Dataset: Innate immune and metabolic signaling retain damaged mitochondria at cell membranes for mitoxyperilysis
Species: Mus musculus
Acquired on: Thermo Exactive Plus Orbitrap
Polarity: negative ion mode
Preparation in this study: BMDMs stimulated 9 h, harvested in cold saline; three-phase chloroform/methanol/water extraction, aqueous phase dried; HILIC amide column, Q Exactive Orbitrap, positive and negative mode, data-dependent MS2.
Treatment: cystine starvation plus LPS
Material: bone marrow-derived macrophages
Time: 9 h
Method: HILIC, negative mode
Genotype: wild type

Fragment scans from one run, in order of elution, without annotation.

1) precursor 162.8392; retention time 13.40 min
- 162.8392=100.00

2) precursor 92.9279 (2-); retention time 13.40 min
- 91.6321=2.47
- 92.9280=100.00
- 93.0345=8.75

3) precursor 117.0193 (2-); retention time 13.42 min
- 73.0291=100.00
- 99.0088=11.21
- 117.0194=31.64

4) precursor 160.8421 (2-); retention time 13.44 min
- 160.8422=100.00

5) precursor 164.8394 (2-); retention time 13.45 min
- 164.8370=100.00

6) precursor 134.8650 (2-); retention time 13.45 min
- 92.0253=11.83
- 108.0204=4.77
- 126.0311=2.58
- 134.8655=100.00

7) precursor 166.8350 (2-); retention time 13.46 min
- 148.9733=9.99
- 166.8356=100.00
- 184.9948=1.43

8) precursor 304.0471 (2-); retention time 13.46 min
- 135.0314=35.67
- 136.0287=8.31
- 136.0349=38.16
- 268.0773=100.00

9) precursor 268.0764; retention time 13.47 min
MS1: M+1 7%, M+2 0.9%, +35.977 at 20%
- 135.0314=100.00
- 136.0285=26.27
- 136.0346=93.85
- 268.0771=51.86

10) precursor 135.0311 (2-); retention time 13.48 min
- 92.0254=18.06
- 108.0203=7.54
- 126.0311=4.20
- 135.0314=100.00

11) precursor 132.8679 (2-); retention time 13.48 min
- 63.5881=0.57
- 132.8680=100.00

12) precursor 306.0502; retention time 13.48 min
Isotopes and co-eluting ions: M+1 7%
- 135.0314=35.16
- 136.0285=8.31
- 136.0346=35.64
- 268.0773=100.00

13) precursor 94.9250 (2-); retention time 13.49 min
- 79.9571=45.43
- 94.9250=100.00

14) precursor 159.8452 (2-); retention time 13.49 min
- 69.4925=0.51
- 101.5786=0.51
- 111.3090=0.50
- 159.8453=100.00

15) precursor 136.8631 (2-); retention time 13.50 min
- 93.0345=2.92
- 136.8629=100.00

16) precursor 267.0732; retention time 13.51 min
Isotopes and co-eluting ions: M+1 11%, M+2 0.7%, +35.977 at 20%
- 135.0313=100.00
- 267.0734=26.03

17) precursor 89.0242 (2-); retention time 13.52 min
- 71.0135=2.10
- 87.0087=2.35
- 89.0243=100.00

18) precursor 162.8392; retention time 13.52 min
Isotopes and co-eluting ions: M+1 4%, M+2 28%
- 162.8391=100.00

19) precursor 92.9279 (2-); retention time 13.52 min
- 59.3186=0.51
- 92.9279=100.00

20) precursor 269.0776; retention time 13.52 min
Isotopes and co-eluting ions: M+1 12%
- 135.0314=100.00
- 136.0285=8.75
- 136.0346=33.30
- 137.0314=4.21
- 137.0361=16.42
- 269.0784=41.67

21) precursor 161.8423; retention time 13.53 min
- 89.0783=0.52
- 119.0364=6.23
- 129.0349=0.57
- 161.8424=100.00

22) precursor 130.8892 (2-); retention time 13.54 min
- 69.0341=0.96
- 87.0450=17.75
- 88.0403=0.89
- 113.0246=1.16
- 130.8893=100.00

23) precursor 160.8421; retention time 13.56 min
- 160.8423=100.00

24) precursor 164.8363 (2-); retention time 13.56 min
- 164.8370=100.00

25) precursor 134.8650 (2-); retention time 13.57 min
- 92.0253=14.23
- 108.0204=5.93
- 126.0310=3.41
- 134.8655=100.00

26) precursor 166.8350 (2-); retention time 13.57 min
- 56.0370=0.58
- 91.6312=0.88
- 91.6343=2.04
- 148.9732=8.75
- 166.8356=100.00

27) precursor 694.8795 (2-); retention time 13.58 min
- 100.0405=22.20
- 101.0244=26.61
- 113.0245=17.90
- 126.0563=8.92
- 142.0511=9.22
- 143.0352=21.52
- 202.0729=10.93
- 262.0935=16.65
- 290.0883=100.00
- 536.5061=26.49

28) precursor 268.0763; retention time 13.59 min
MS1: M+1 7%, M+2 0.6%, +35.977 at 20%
- 135.0314=100.00
- 136.0285=23.86
- 136.0346=92.58
- 268.0773=50.39

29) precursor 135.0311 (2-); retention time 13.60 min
- 92.0253=15.91
- 108.0204=5.60
- 126.0310=3.26
- 135.0314=100.00

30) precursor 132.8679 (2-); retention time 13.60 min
- 132.8679=100.00
- 132.8997=0.68

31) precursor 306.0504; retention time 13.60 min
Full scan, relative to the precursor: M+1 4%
- 135.0313=36.52
- 136.0285=11.01
- 136.0347=36.60
- 268.0772=100.00

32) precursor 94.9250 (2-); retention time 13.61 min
- 76.9697=1.00
- 79.9571=23.83
- 91.6337=1.13
- 94.9250=100.00

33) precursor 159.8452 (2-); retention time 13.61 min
- 104.2385=0.56
- 118.5041=0.54
- 159.8453=100.00

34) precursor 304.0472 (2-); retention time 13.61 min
- 135.0314=40.38
- 136.0286=9.97
- 136.0348=37.06
- 268.0772=100.00

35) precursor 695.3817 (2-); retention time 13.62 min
- 100.0404=23.88
- 101.0245=27.12
- 113.0244=21.59
- 119.0350=11.18
- 142.0507=10.46
- 143.0349=9.37
- 262.0937=8.20
- 290.0883=100.00
- 536.5048=9.56
- 537.5074=9.06

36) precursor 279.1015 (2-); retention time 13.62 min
- 59.0133=100.00
- 79.9570=9.47
- 219.0807=10.41
- 243.1716=7.44
- 279.1021=74.37

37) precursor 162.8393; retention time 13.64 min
- 162.8391=100.00

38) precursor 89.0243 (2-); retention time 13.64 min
- 71.0135=3.02
- 87.0086=2.02
- 89.0243=100.00

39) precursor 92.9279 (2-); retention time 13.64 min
- 92.9280=100.00
- 93.0345=8.59

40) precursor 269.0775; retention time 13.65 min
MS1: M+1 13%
- 135.0314=100.00
- 136.0285=7.61
- 136.0346=32.37
- 137.0313=4.55
- 137.0360=14.00
- 269.0785=38.57

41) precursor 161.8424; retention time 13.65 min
- 119.0362=4.03
- 161.8424=100.00

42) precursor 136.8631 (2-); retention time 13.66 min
- 93.0346=2.77
- 136.8629=100.00

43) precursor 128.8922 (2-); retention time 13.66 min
- 57.0340=0.78
- 59.0133=1.65
- 85.0293=16.65
- 85.0656=1.45
- 111.0452=0.76
- 128.8923=100.00

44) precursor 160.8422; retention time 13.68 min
- 160.8422=100.00

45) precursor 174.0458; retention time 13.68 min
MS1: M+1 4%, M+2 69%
- 58.0291=84.67
- 82.8748=89.21
- 93.9885=81.74
- 95.8882=89.55
- 96.9902=100.00
- 120.1289=85.35

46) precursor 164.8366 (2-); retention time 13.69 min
- 164.8369=100.00

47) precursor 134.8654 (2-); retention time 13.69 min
- 92.0253=1.64
- 134.8655=100.00

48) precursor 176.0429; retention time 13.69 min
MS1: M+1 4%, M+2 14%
- 53.9044=78.66
- 67.0364=70.95
- 71.1009=85.01
- 95.1182=85.60
- 103.8979=100.00
- 108.0955=92.04

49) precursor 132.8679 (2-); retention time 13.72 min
- 132.8680=100.00
- 132.8864=12.81

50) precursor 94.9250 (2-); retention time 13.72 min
- 58.0091=0.50
- 76.9696=2.15
- 79.9571=10.93
- 94.9250=100.00

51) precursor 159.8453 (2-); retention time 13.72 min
- 61.9877=1.50
- 159.8453=100.00

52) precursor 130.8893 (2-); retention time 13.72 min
- 87.0450=8.18
- 130.8893=100.00

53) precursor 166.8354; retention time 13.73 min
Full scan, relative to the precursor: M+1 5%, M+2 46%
- 148.9733=5.33
- 166.8354=100.00

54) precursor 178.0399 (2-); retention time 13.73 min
- 62.9487=13.72
- 76.5035=14.10
- 103.6592=13.34
- 113.0824=13.35
- 136.0156=17.35
- 144.0126=13.66
- 166.5146=15.34
- 172.0459=14.79
- 178.0372=100.00
- 185.4749=14.86

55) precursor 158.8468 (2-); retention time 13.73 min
- 59.0132=0.66
- 83.0500=0.71
- 91.6337=1.72
- 97.0659=3.43
- 115.0764=2.05
- 116.9286=0.59
- 158.8468=100.00

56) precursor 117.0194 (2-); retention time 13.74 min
- 73.0291=100.00
- 99.0088=9.78
- 117.0194=29.96

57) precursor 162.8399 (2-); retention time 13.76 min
- 162.8392=100.00

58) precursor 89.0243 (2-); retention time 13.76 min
- 71.0134=2.38
- 87.0086=2.19
- 89.0243=100.00

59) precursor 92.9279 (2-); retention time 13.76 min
- 91.6332=1.86
- 92.9279=100.00
- 93.0345=8.42

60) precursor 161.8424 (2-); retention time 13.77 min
- 119.0365=2.02
- 161.8424=100.00

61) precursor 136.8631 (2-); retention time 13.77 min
- 93.0345=2.22
- 136.8629=100.00

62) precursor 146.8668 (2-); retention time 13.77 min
- 54.1688=0.59
- 74.9398=0.50
- 85.0294=1.28
- 87.0208=0.52
- 91.6337=0.61
- 146.8669=100.00
- 148.8896=0.62

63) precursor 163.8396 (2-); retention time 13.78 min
- 163.8398=100.00
- 164.8370=3.22

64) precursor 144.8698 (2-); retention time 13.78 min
- 72.9427=3.49
- 74.9398=2.23
- 83.0500=5.67
- 94.6874=0.66
- 99.0815=0.67
- 101.0608=6.19
- 101.2482=0.62
- 123.7385=0.57
- 127.0400=0.55
- 144.8698=100.00

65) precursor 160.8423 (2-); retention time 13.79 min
- 160.8423=100.00

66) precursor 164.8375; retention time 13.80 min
- 164.8369=100.00

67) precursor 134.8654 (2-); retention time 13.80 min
- 134.8655=100.00
- 134.8947=3.37
- 135.0313=1.81

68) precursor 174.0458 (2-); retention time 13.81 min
- 78.9165=26.56
- 94.0098=26.05
- 101.7404=24.56
- 106.4192=24.40
- 118.9091=27.73
- 136.8627=100.00
- 163.6826=26.66
- 165.0007=30.42
- 186.8416=27.05
- 188.4762=31.62

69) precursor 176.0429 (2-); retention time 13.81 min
- 54.7731=64.75
- 54.9855=72.41
- 57.1290=66.85
- 91.6329=100.00
- 105.3327=73.19
- 109.1598=71.14
- 116.6859=66.99
- 144.6638=64.40
- 155.1798=64.55
- 180.1109=88.92

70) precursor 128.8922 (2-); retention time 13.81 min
- 59.0133=0.99
- 85.0293=8.47
- 85.0657=0.55
- 128.8923=100.00

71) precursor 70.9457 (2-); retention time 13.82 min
- 50.2690=22.74
- 58.3149=23.48
- 59.0068=20.49
- 60.4519=21.01
- 66.2951=20.69
- 66.8602=21.09
- 70.9457=100.00
- 75.9458=20.73
- 81.7200=30.22
- 89.4638=24.90

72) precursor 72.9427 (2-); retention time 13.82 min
- 52.2674=34.30
- 56.5942=34.63
- 69.3052=39.46
- 69.8720=37.13
- 70.3011=34.58
- 72.9428=100.00
- 77.3229=43.44
- 77.4287=40.41
- 86.1213=37.16
- 88.2349=40.38

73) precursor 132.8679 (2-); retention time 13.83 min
- 132.8680=100.00
- 132.8864=16.24

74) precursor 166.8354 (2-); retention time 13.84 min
- 148.9733=3.52
- 166.8354=100.00

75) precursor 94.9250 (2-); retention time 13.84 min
- 54.4511=0.51
- 54.4977=0.52
- 58.6273=0.52
- 76.9696=0.96
- 77.2986=0.51
- 79.9571=6.41
- 81.2632=0.50
- 94.9250=100.00
- 105.2656=0.51

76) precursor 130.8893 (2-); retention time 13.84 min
- 87.0450=7.05
- 113.0246=0.88
- 130.8893=100.00

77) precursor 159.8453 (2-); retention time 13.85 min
- 159.8453=100.00
- 160.8422=10.58

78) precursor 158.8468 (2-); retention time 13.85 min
- 59.0133=0.59
- 97.0659=3.79
- 115.0764=2.46
- 116.9284=0.53
- 158.8468=100.00

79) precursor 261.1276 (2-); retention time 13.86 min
- 130.0874=15.42
- 148.0439=39.53
- 155.1191=24.48
- 169.1347=51.37
- 213.1246=100.00
- 217.1379=11.25
- 261.1278=98.05

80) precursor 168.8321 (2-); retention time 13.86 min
- 62.9283=0.51
- 81.8980=0.51
- 125.0969=1.08
- 126.9035=3.11
- 142.2274=0.53
- 157.1605=0.55
- 168.8323=100.00
- 180.8751=0.61
- 183.5292=0.59

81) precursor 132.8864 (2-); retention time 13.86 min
- 132.8680=100.00
- 132.8864=17.33

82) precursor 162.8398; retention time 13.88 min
- 162.8392=100.00

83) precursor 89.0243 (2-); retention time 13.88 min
- 71.0135=3.23
- 87.0086=1.74
- 89.0243=100.00

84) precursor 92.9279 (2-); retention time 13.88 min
- 92.9279=100.00
- 93.0345=4.19

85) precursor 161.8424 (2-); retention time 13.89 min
- 119.0363=0.97
- 161.8424=100.00

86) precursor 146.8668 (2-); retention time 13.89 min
- 146.8669=100.00
- 147.0199=0.55

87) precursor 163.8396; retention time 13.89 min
- 163.8398=100.00

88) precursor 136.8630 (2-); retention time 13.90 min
- 91.6328=0.55
- 93.0345=2.49
- 136.8629=100.00

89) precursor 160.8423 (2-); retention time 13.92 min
- 160.8422=100.00

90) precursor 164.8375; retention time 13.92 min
- 164.8369=100.00

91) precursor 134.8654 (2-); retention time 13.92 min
- 134.8655=100.00
- 134.8945=1.52
- 135.0314=1.15

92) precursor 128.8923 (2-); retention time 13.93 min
- 57.0340=0.89
- 59.0133=0.50
- 85.0293=5.12
- 128.8923=100.00

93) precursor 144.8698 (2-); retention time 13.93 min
- 72.9428=2.97
- 74.9398=1.83
- 83.0500=2.83
- 87.0086=0.65
- 101.0609=4.18
- 144.8698=100.00

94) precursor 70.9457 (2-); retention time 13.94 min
- 53.7191=41.31
- 61.1870=41.72
- 62.8782=49.44
- 63.2131=44.56
- 68.3403=48.58
- 70.9457=100.00
- 76.1049=51.66

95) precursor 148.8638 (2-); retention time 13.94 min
- 76.5038=0.72
- 82.0312=0.85
- 102.4019=0.93
- 105.0710=5.41
- 111.2194=0.81
- 113.2187=0.72
- 130.9812=0.88
- 148.8638=100.00
- 153.5927=0.75
- 165.9088=0.83

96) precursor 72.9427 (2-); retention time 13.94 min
- 50.7695=66.96
- 60.9677=76.98
- 62.7804=79.34
- 86.5778=100.00
- 87.4869=91.63

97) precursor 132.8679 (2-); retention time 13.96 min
- 132.8680=100.00
- 132.8864=20.43

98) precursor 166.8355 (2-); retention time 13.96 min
- 148.9733=2.76
- 166.8355=100.00
- 173.1939=0.58

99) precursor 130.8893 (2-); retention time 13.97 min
- 87.0450=6.10
- 130.8894=100.00

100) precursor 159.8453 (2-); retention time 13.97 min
- 159.8453=100.00
- 160.8423=8.50

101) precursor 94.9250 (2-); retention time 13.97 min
- 76.9698=1.14
- 79.9571=4.62
- 94.9250=100.00

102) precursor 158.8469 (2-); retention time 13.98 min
- 97.0658=2.93
- 115.0765=1.88
- 158.8468=100.00

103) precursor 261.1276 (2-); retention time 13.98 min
- 148.0439=38.16
- 155.1191=28.93
- 169.1348=48.17
- 213.1246=100.00
- 217.1380=13.18
- 261.1277=78.71

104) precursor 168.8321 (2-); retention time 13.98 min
- 125.0973=0.72
- 126.9037=5.25
- 168.8324=100.00

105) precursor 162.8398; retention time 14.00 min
- 162.8392=100.00

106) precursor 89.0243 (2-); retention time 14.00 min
- 71.0135=1.78
- 87.0086=1.81
- 89.0243=100.00

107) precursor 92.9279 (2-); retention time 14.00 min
- 92.9279=100.00
- 93.0345=3.34

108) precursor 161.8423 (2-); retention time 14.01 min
- 161.8424=100.00
- 162.0423=1.02
- 162.8389=5.81

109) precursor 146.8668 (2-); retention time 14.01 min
- 74.9398=0.51
- 146.8669=100.00

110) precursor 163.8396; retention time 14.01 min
- 72.0087=2.04
- 147.0453=6.23
- 163.8398=100.00

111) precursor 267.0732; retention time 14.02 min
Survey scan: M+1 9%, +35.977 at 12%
- 135.0314=100.00
- 267.0735=27.83

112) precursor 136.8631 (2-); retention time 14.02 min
- 93.0345=2.86
- 136.8629=100.00

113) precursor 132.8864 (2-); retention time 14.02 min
- 132.8680=100.00
- 132.8864=23.44

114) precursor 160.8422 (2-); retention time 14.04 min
- 160.8422=100.00

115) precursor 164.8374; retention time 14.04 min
- 164.8368=100.00

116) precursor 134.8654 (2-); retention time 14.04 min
- 134.8654=100.00
- 134.8944=0.94
- 135.0312=0.93

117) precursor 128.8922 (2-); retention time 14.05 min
- 59.0132=0.62
- 85.0293=3.72
- 128.8923=100.00

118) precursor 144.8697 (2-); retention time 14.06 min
- 72.9428=1.74
- 74.9398=0.93
- 83.0500=2.51
- 101.0608=3.64
- 144.8698=100.00
